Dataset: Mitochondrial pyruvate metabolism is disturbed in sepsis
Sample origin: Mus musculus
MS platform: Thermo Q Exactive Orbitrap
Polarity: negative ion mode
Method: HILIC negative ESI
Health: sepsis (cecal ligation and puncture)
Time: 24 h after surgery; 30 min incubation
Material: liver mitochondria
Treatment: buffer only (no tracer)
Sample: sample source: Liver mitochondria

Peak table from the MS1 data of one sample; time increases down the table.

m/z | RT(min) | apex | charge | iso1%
289.164 | 24.82 | 9.2e5 | - | -
285.253 | 24.82 | 5.7e5 | - | -
411.121 | 24.84 | 6.1e5 | - | -
324.143 | 24.85 | 9.1e5 | - | -
255.207 | 24.85 | 6.2e5 | - | -
243.170 | 24.86 | 3.8e6 | - | -
244.174 | 24.89 | 5.1e5 | - | -
340.174 | 24.90 | 6.6e5 | - | -
299.204 | 24.91 | 4.1e6 | 1 | 8
209.118 | 24.91 | 6.8e5 | - | -
238.108 | 24.92 | 3.2e6 | 1 | 13
312.180 | 24.94 | 3.7e6 | 1 | 16
296.149 | 24.94 | 1.4e6 | 1 | 17
341.206 | 24.94 | 6.6e5 | - | -
315.227 | 24.95 | 7.2e5 | - | -
339.299 | 24.96 | 4.0e6 | - | -
229.163 | 24.97 | 1.6e6 | - | -
306.133 | 24.97 | 5.5e5 | - | -
236.095 | 24.97 | 4.4e5 | - | -
220.097 | 24.98 | 5.7e5 | - | -
556.360 | 24.98 | 5.6e5 | - | -
156.106 | 24.98 | 4.8e5 | - | -
228.160 | 25.01 | 1.3e7 | - | -
268.154 | 25.01 | 4.8e6 | - | -
73.029 | 25.01 | 4.5e6 | - | -
375.276 | 25.01 | 9.9e5 | 1 | 20
510.363 | 25.01 | 5.7e5 | - | -
237.160 | 25.01 | 4.9e5 | - | -
509.359 | 25.04 | 1.8e6 | - | -
329.206 | 25.04 | 9.7e5 | - | -
269.158 | 25.04 | 6.4e5 | - | -
347.232 | 25.05 | 1.5e6 | - | -
277.191 | 25.05 | 4.8e5 | - | -
255.170 | 25.05 | 4.6e5 | - | -
407.254 | 25.06 | 4.3e5 | - | -
321.180 | 25.07 | 5.6e5 | - | -
322.163 | 25.07 | 4.2e5 | - | -
143.108 | 25.08 | 6.1e6 | 1 | 9
352.156 | 25.08 | 6.2e5 | - | -
254.175 | 25.09 | 4.6e6 | 1 | 14
257.158 | 25.09 | 2.8e6 | - | -
253.167 | 25.10 | 5.4e5 | - | -
225.149 | 25.11 | 5.2e5 | - | -
413.264 | 25.13 | 6.2e5 | - | -
354.190 | 25.14 | 2.6e6 | 1 | 19
252.196 | 25.14 | 1.5e6 | - | -
318.182 | 25.14 | 8.6e5 | - | -
128.072 | 25.14 | 7.4e5 | - | -
522.354 | 25.14 | 5.2e5 | - | -
252.160 | 25.17 | 1.8e6 | - | -
99.009 | 25.17 | 1.1e6 | - | -
153.092 | 25.17 | 6.2e5 | - | -
187.134 | 25.17 | 4.9e5 | - | -
94.981 | 25.18 | 7.3e5 | - | -
367.295 | 25.19 | 7.7e5 | - | -
222.113 | 25.21 | 1.3e6 | - | -
239.176 | 25.21 | 4.9e5 | - | -
405.227 | 25.23 | 4.2e5 | - | -
303.227 | 25.24 | 1.0e6 | - | -
295.201 | 25.25 | 4.6e6 | 1 | 17
284.185 | 25.25 | 2.5e6 | 1 | 17
344.169 | 25.25 | 4.5e5 | - | -
284.149 | 25.26 | 2.5e6 | 1 | 17
348.192 | 25.26 | 8.3e5 | - | -
296.185 | 25.29 | 9.1e6 | 1 | 16
357.237 | 25.29 | 1.7e6 | - | -
209.105 | 25.29 | 1.3e6 | - | -
241.191 | 25.29 | 1.1e6 | - | -
201.149 | 25.29 | 4.5e5 | - | -
297.217 | 25.30 | 2.1e6 | - | -
328.247 | 25.30 | 4.8e5 | - | -
625.443 | 25.31 | 8.2e5 | 1 | 37
539.370 | 25.32 | 1.3e6 | 1 | 31
301.212 | 25.33 | 1.0e6 | - | -
136.077 | 25.33 | 4.6e5 | - | -
194.155 | 25.33 | 4.4e5 | - | -
194.118 | 25.34 | 4.4e5 | - | -
425.337 | 25.36 | 6.4e6 | - | -
355.258 | 25.36 | 1.5e6 | - | -
312.126 | 25.36 | 1.3e6 | - | -
172.958 | 25.36 | 4.8e5 | - | -
154.124 | 25.37 | 1.0e6 | - | -
280.154 | 25.37 | 9.5e5 | - | -
303.191 | 25.38 | 2.6e6 | 1 | 15
553.385 | 25.38 | 1.4e6 | - | -
426.340 | 25.40 | 1.7e6 | - | -
481.327 | 25.40 | 1.1e6 | 1 | 30
236.201 | 25.40 | 6.1e5 | - | -
244.174 | 25.40 | 4.6e5 | - | -
240.153 | 25.40 | 4.5e5 | - | -
241.163 | 25.41 | 8.1e6 | 1 | 4
413.300 | 25.41 | 9.9e5 | - | -
467.312 | 25.42 | 1.0e6 | 1 | 26
498.354 | 25.42 | 8.4e5 | - | -
580.469 | 25.42 | 5.8e5 | - | -
399.285 | 25.42 | 4.2e5 | - | -
355.294 | 25.43 | 5.1e5 | - | -
171.150 | 25.44 | 1.8e6 | - | -
484.338 | 25.44 | 4.7e5 | - | -
253.144 | 25.45 | 2.0e6 | - | -
184.170 | 25.45 | 1.7e6 | - | -
209.154 | 25.46 | 6.5e5 | - | -
242.167 | 25.46 | 4.8e5 | - | -
264.243 | 25.47 | 5.0e5 | - | -
523.375 | 25.49 | 1.2e6 | 1 | 31
343.258 | 25.50 | 5.0e6 | 1 | 20
98.061 | 25.50 | 4.1e6 | - | -
257.186 | 25.50 | 3.6e6 | 1 | 14
525.390 | 25.50 | 1.9e6 | 1 | 31
343.230 | 25.50 | 1.7e6 | - | -
511.375 | 25.50 | 1.3e6 | 1 | 31
350.231 | 25.50 | 8.9e5 | - | -
317.206 | 25.51 | 1.5e6 | - | -
284.131 | 25.51 | 8.0e5 | - | -
283.238 | 25.52 | 2.2e6 | - | -
198.149 | 25.53 | 2.7e6 | - | -
325.211 | 25.53 | 1.1e6 | - | -
213.149 | 25.55 | 9.0e5 | - | -
260.164 | 25.55 | 6.4e5 | - | -
344.242 | 25.57 | 1.1e7 | 1 | 19
284.222 | 25.57 | 1.1e7 | 1 | 16
337.284 | 25.57 | 2.1e6 | - | -
233.117 | 25.57 | 2.1e6 | - | -
139.076 | 25.57 | 1.0e6 | - | -
142.124 | 25.58 | 5.7e6 | 1 | 9
187.134 | 25.58 | 6.4e5 | - | -
342.299 | 25.59 | 6.6e6 | 1 | 22
320.198 | 25.60 | 1.1e6 | - | -
339.227 | 25.61 | 1.7e6 | - | -
397.306 | 25.62 | 1.1e6 | 1 | 26
338.287 | 25.65 | 4.8e5 | - | -
282.170 | 25.70 | 2.6e6 | 1 | 19
201.149 | 25.70 | 1.4e6 | - | -
328.284 | 25.72 | 4.5e6 | 1 | 21
310.237 | 25.72 | 4.5e5 | - | -
214.144 | 25.73 | 2.3e6 | - | -
227.128 | 25.73 | 1.8e6 | - | -
226.181 | 25.76 | 1.6e6 | 1 | 15
337.211 | 25.76 | 9.4e5 | - | -
196.170 | 25.76 | 6.2e5 | - | -
379.222 | 25.76 | 4.9e5 | - | -
327.227 | 25.77 | 1.9e6 | - | -
318.227 | 25.77 | 9.4e5 | - | -
363.226 | 25.77 | 7.6e5 | - | -
100.077 | 25.79 | 9.7e5 | - | -
338.195 | 25.79 | 9.0e5 | - | -
385.305 | 25.81 | 3.3e6 | - | -
196.134 | 25.81 | 2.2e6 | - | -
286.201 | 25.81 | 1.7e6 | - | -
262.144 | 25.81 | 7.0e5 | - | -
220.134 | 25.81 | 5.3e5 | - | -
183.139 | 25.82 | 1.5e6 | - | -
308.185 | 25.82 | 1.4e6 | 1 | 18
193.123 | 25.82 | 5.7e5 | - | -
159.894 | 25.82 | 4.2e5 | - | -
324.180 | 25.83 | 6.9e5 | - | -
359.253 | 25.84 | 1.5e6 | - | -
243.159 | 25.84 | 1.0e6 | - | -
386.308 | 25.84 | 7.7e5 | - | -
310.201 | 25.87 | 8.2e6 | - | -
102.056 | 25.87 | 2.2e6 | - | -
223.133 | 25.87 | 8.5e5 | - | -
357.310 | 25.87 | 6.3e5 | - | -
445.186 | 25.89 | 6.4e5 | - | -
264.196 | 25.90 | 2.3e6 | 1 | 19
298.273 | 25.90 | 1.1e6 | 1 | 23
225.025 | 25.90 | 8.7e5 | - | -
368.206 | 25.92 | 5.2e5 | - | -
223.028 | 25.93 | 8.7e6 | - | -
311.204 | 25.93 | 1.6e6 | - | -
321.253 | 25.93 | 5.1e5 | - | -
335.209 | 25.93 | 5.0e5 | - | -
240.058 | 25.94 | 4.3e6 | 1 | 7
224.027 | 25.94 | 1.3e6 | - | -
253.082 | 25.95 | 2.1e6 | 1 | 16
329.243 | 25.95 | 2.0e6 | - | -
186.150 | 25.95 | 1.6e6 | - | -
174.908 | 25.95 | 6.0e5 | - | -
192.139 | 25.95 | 8.1e5 | - | -
383.290 | 25.95 | 6.0e5 | - | -
291.170 | 25.96 | 6.8e5 | - | -
173.909 | 25.96 | 5.9e5 | - | -
411.321 | 25.98 | 7.0e5 | - | -
224.031 | 25.98 | 4.7e5 | - | -
316.211 | 25.99 | 1.2e6 | - | -
325.200 | 26.00 | 5.0e5 | - | -
484.375 | 26.01 | 4.9e5 | - | -
327.263 | 26.01 | 4.7e5 | - | -
334.248 | 26.02 | 3.5e6 | - | -
292.190 | 26.02 | 1.7e6 | - | -
170.910 | 26.02 | 5.3e5 | - | -
113.024 | 26.03 | 2.1e6 | - | -
172.134 | 26.04 | 4.3e5 | - | -
267.207 | 26.05 | 8.2e5 | - | -
335.251 | 26.05 | 6.9e5 | - | -
176.909 | 26.08 | 8.4e5 | - | -
187.134 | 26.08 | 7.6e5 | - | -
355.230 | 26.10 | 1.5e6 | - | -
322.200 | 26.10 | 7.7e5 | - | -
207.138 | 26.11 | 8.2e5 | - | -
